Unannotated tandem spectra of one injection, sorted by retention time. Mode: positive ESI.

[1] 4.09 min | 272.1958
159.068 59
160.075 12
162.052 11
172.073 32
175.059 20
184.074 26
185.081 26
186.084 22
270.186 51
272.198 100

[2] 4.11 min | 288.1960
159.070 22
162.055 11
172.074 22
175.063 18
184.074 12
198.093 19
202.083 10
226.122 9
286.182 31
288.196 100

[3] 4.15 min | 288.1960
159.068 22
160.072 13
172.072 17
175.062 22
184.074 11
185.082 11
188.070 12
198.091 16
286.180 21
288.194 100

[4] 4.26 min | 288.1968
158.058 6
159.068 17
162.054 9
172.073 6
175.062 17
184.075 6
186.062 10
198.089 9
286.182 19
288.197 100

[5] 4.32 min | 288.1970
159.066 35
162.054 12
172.077 13
175.061 20
184.074 24
185.080 8
186.080 15
198.091 14
286.181 35
288.196 100

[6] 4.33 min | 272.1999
159.069 30
168.080 6
172.074 19
175.062 12
184.074 24
185.081 18
186.087 13
188.070 6
270.184 34
272.201 100

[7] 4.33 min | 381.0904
90.031 4
120.041 8
178.031 8
186.057 11
230.029 19
286.187 4
307.060 5
349.063 100
350.063 26
351.063 9

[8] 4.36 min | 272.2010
159.068 41
162.057 7
168.080 7
172.074 19
175.064 10
184.074 19
185.084 18
186.088 15
270.184 31
272.201 100

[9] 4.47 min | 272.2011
159.067 36
160.074 5
172.075 22
173.080 5
175.064 11
184.075 20
185.082 13
198.094 7
270.185 37
272.202 100

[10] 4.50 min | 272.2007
159.068 36
172.074 24
173.083 6
175.062 22
184.076 31
185.081 20
186.090 9
188.072 7
270.186 32
272.201 100

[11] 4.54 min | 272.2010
159.068 27
168.080 7
172.075 22
173.080 10
175.062 21
184.075 41
185.082 23
186.085 7
270.186 46
272.202 100

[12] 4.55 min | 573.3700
159.064 4
188.063 4
198.091 7
286.181 88
287.178 33
288.196 100
289.197 11
305.046 4
340.180 6
382.472 4

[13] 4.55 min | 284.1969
146.060 33
159.067 67
162.055 34
172.075 36
175.062 32
183.066 30
184.076 100
186.057 77
198.091 86
240.137 29

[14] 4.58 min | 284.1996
158.059 21
159.067 39
172.074 19
175.063 37
183.068 29
184.074 76
185.082 22
186.055 77
198.091 100
284.198 22

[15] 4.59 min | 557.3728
270.186 99
271.192 25
272.200 100
273.206 19
284.205 6
286.182 64
287.179 13
288.192 35
289.200 8
349.061 18

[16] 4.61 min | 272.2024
159.069 24
160.072 4
168.081 2
172.076 15
173.082 3
184.075 10
185.083 5
186.087 3
270.186 11
272.203 100

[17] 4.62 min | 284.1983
146.060 29
158.060 16
159.068 26
175.062 66
183.069 15
184.076 57
186.055 100
188.071 25
198.091 67
212.106 17

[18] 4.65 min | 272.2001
147.064 7
159.068 30
160.071 6
172.077 22
173.082 5
175.064 9
184.075 12
185.083 14
270.187 14
272.200 100

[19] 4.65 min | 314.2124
159.068 63
172.073 37
174.057 22
175.064 24
176.071 28
184.072 20
185.081 22
197.081 15
296.197 15
314.208 100

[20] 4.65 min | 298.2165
158.061 6
159.068 43
160.075 7
172.078 30
173.083 10
184.075 14
199.091 7
202.088 6
296.203 19
298.215 100

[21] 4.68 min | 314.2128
159.066 23
160.073 17
172.076 11
173.079 21
175.061 31
183.067 11
184.071 13
186.086 20
210.086 11
314.210 100

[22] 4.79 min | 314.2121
159.069 49
162.053 27
172.075 36
174.052 16
175.063 36
183.067 16
184.073 36
188.071 16
296.208 11
314.212 100

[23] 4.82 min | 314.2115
146.059 17
159.070 32
172.075 22
174.053 13
175.063 36
176.067 16
184.071 16
185.083 11
188.071 19
314.214 100

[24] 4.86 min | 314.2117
158.061 15
159.068 20
160.073 10
172.077 21
174.055 10
175.061 36
184.076 13
188.067 12
198.089 13
314.213 100

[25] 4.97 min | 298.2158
159.068 23
160.073 5
168.082 5
172.075 18
173.082 5
184.076 26
185.083 36
186.087 10
198.094 8
298.217 100

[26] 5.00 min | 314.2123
146.061 12
158.058 8
159.068 28
172.074 16
174.056 8
175.063 21
183.069 11
184.072 9
188.072 10
314.211 100

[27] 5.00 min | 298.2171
159.070 33
160.079 3
172.075 19
175.060 6
184.074 35
185.083 36
186.091 15
198.090 6
296.215 4
298.218 100

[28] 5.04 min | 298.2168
159.067 40
160.069 3
168.083 3
172.075 25
173.083 5
184.076 18
185.081 17
186.090 8
198.093 4
298.218 100

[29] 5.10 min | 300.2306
159.069 20
160.075 7
168.085 4
172.076 14
184.076 31
185.083 26
186.085 14
200.095 4
298.218 49
300.233 100

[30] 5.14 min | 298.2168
159.067 17
168.079 6
172.075 12
173.086 2
184.075 27
185.084 21
186.090 16
199.100 3
212.102 2
298.215 100

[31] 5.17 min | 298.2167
145.048 3
159.067 23
168.080 6
172.076 19
173.081 3
184.074 35
185.083 24
186.085 7
187.094 2
298.217 100

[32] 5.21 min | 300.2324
159.067 15
160.072 4
168.079 4
172.075 11
173.081 4
184.074 13
185.083 15
186.088 4
298.217 40
300.233 100

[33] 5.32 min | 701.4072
169.048 12
211.134 37
239.165 16
315.100 100
316.103 14
409.289 77
410.294 16
503.243 31
555.339 34
701.403 91

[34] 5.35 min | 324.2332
159.066 21
160.076 12
172.072 41
184.077 36
185.079 16
186.086 18
190.030 12
198.091 37
256.169 9
324.233 100

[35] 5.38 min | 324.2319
159.068 21
172.073 48
173.080 18
183.070 12
184.076 43
185.083 13
190.029 20
198.090 48
224.105 9
324.235 100

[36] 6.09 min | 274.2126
147.064 31
175.067 33
176.072 50
188.068 39
231.161 28
258.181 97
259.195 100
260.193 60
270.084 32
272.197 43

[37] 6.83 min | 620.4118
164.071 4
173.158 7
221.137 4
286.177 5
493.259 5
513.393 4
516.300 5
571.537 4
594.452 4
620.409 100

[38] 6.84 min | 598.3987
177.105 9
270.193 14
286.192 11
288.186 10
289.204 9
316.212 12
509.400 10
595.385 9
596.293 39
598.400 100

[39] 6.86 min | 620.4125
90.978 10
110.090 10
288.186 7
333.152 6
375.177 6
427.847 6
575.430 7
579.443 10
617.438 12
620.412 100

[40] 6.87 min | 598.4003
261.167 6
275.115 10
287.170 7
296.205 7
336.312 8
420.221 7
533.517 10
565.367 9
596.297 30
598.401 100

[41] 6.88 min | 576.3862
89.063 8
118.006 9
209.153 7
272.099 7
288.193 12
289.204 10
320.180 8
539.348 7
573.416 6
576.384 100

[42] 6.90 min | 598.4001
99.110 7
166.094 6
260.163 7
287.170 5
439.234 5
497.277 7
499.266 4
555.454 5
596.294 27
598.400 100

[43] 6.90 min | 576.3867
187.065 5
246.129 5
333.175 4
347.176 4
435.222 4
444.540 4
445.212 4
537.293 6
573.408 4
576.382 100

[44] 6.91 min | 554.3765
123.114 7
146.053 8
283.262 14
284.271 13
319.303 8
340.317 31
430.329 7
446.235 10
551.621 16
554.373 100

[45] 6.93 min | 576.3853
133.082 7
147.126 6
211.093 8
217.118 5
234.119 6
289.204 6
313.171 6
338.197 5
573.429 5
576.390 100

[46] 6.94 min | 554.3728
183.154 6
197.108 6
258.152 6
270.179 6
425.872 6
482.140 6
501.334 7
545.584 8
551.623 6
554.377 100

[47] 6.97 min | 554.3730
102.089 8
270.178 7
271.185 5
283.276 7
340.319 6
366.258 5
471.325 5
550.622 6
551.638 6
554.372 100

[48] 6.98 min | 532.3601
83.083 8
149.135 5
275.178 11
275.326 6
279.157 5
386.333 5
414.439 7
529.435 6
530.421 4
532.360 100

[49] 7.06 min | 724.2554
399.075 5
667.198 14
668.202 7
669.194 7
683.231 100
684.235 18
685.226 33
685.435 72
686.224 11
686.435 23

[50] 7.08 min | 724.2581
333.033 9
359.046 10
415.110 9
667.206 13
683.238 85
684.239 30
685.235 51
685.443 100
686.231 10
686.443 32

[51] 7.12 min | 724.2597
415.110 4
433.122 4
667.212 4
669.207 5
683.235 50
684.241 15
685.233 18
685.442 100
686.237 5
686.447 31

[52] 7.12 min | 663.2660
307.104 12
383.142 35
439.204 54
440.210 14
495.267 100
496.271 37
551.329 52
552.332 18
607.395 26
608.404 14

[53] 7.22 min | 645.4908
99.110 4
345.266 6
536.465 4
637.249 7
645.493 100

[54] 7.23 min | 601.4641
338.935 4
537.366 6
557.453 6
599.009 5
601.468 100

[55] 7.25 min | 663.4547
327.077 9
383.139 38
439.203 70
440.207 21
495.266 100
496.267 32
551.329 73
552.331 30
607.387 26
608.391 9

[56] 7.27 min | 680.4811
147.126 22
439.198 100
495.266 70
496.263 23
551.326 99
552.332 24
607.386 98
608.398 38
609.408 25
677.395 38

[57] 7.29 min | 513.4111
115.020 20
143.775 13
510.684 8
513.417 100

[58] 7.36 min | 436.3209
81.068 4
324.208 2
353.224 2
380.253 14
406.290 3
420.295 2
421.302 5
422.302 4
434.395 3
436.319 100

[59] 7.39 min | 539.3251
196.107 5
286.187 8
441.209 22
442.204 5
497.271 100
498.289 27
505.379 6
537.243 8
537.388 12
539.322 11

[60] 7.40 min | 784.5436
120.057 13
122.096 100
123.099 30
124.085 39
269.037 10
349.233 8
439.204 10
495.259 15
608.372 8
770.843 11

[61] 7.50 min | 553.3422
298.349 27
299.348 10
441.218 13
467.393 6
497.282 95
498.291 23
515.289 11
550.636 100
551.627 45
553.347 9

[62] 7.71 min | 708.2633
299.026 10
333.050 12
385.086 11
433.120 11
651.203 19
667.240 100
668.240 40
669.240 52
670.238 9
685.251 9

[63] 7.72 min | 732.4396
240.136 8
426.180 10
459.267 9
470.214 12
508.260 14
526.268 60
527.281 16
528.274 7
676.369 12
732.441 100

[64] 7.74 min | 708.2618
299.025 15
317.043 13
333.047 15
383.085 15
433.117 11
651.208 22
667.238 100
668.249 43
669.236 56
670.241 10

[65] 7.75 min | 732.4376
183.094 9
251.045 8
258.153 28
316.986 10
426.178 16
470.201 10
526.271 41
527.290 12
676.372 26
732.440 100

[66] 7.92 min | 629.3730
246.118 11
470.316 11
484.451 8
503.404 8
585.415 11
589.443 12
625.653 8
625.886 5
627.567 10
629.378 100

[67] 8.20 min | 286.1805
146.060 17
162.052 7
175.062 60
186.057 40
187.065 15
188.068 18
198.092 8
200.072 9
207.194 6
286.180 100

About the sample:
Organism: Pseudomonas aeruginosa
MS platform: microTOF LC
Preparation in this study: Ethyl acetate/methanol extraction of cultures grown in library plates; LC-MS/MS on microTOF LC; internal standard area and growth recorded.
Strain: PA14
Genotype: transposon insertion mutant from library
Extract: ethyl acetate/methanol
Dataset: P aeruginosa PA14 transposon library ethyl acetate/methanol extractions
